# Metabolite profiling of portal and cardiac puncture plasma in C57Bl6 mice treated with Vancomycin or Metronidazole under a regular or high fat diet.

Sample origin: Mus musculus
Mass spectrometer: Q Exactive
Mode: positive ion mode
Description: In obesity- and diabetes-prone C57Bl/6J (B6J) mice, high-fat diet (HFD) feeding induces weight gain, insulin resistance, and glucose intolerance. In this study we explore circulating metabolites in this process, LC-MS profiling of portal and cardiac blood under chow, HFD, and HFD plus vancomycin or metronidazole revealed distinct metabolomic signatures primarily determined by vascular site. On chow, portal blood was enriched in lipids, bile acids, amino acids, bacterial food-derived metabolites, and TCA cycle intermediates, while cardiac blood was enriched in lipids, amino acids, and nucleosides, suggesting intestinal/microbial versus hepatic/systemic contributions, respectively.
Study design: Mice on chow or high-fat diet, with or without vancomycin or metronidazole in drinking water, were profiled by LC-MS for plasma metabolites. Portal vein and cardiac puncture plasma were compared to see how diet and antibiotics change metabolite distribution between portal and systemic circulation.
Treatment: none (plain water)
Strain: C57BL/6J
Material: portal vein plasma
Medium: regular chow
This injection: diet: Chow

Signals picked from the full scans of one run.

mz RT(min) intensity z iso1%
548.370 7.74 3.5e5 - -
122.929 7.74 2.5e5 - -
618.252 7.74 7.0e5 1 33
666.252 7.74 5.6e5 1 29
363.897 7.74 3.2e5 - -
195.976 7.75 2.8e6 - -
584.310 7.75 1.1e6 1 29
261.926 7.75 9.9e5 1 4
86.096 7.75 9.7e5 - -
279.937 7.75 5.1e5 - -
345.887 7.75 4.6e5 - -
728.228 7.75 3.3e5 1 43
644.269 7.75 1.0e6 - -
329.913 7.75 3.1e5 - -
223.971 7.76 1.9e6 1 6
130.049 7.76 1.5e6 - -
130.086 7.76 6.3e5 - -
197.974 7.76 4.5e5 - -
84.044 7.76 2.7e5 - -
102.054 7.76 1.0e6 - -
180.002 7.76 8.3e5 1 8
566.317 7.76 5.6e5 1 31
245.952 7.76 5.2e5 - -
556.277 7.76 2.6e5 1 17
548.309 7.77 1.3e6 1 26
207.997 7.77 7.6e5 - -
645.272 7.77 3.4e5 - -
347.924 7.77 2.5e5 - -
121.068 7.77 2.5e5 1 15
712.254 7.77 2.0e5 1 39
628.294 7.77 5.3e5 1 39
104.070 7.77 2.2e5 - -
563.309 7.78 2.1e5 - -
580.276 7.78 8.1e5 1 35
532.278 7.78 3.6e5 - -
158.921 7.78 2.7e5 - -
282.118 7.79 3.4e5 - -
532.335 7.79 2.8e5 1 33
150.112 7.79 6.9e5 - -
106.049 7.79 6.8e5 - -
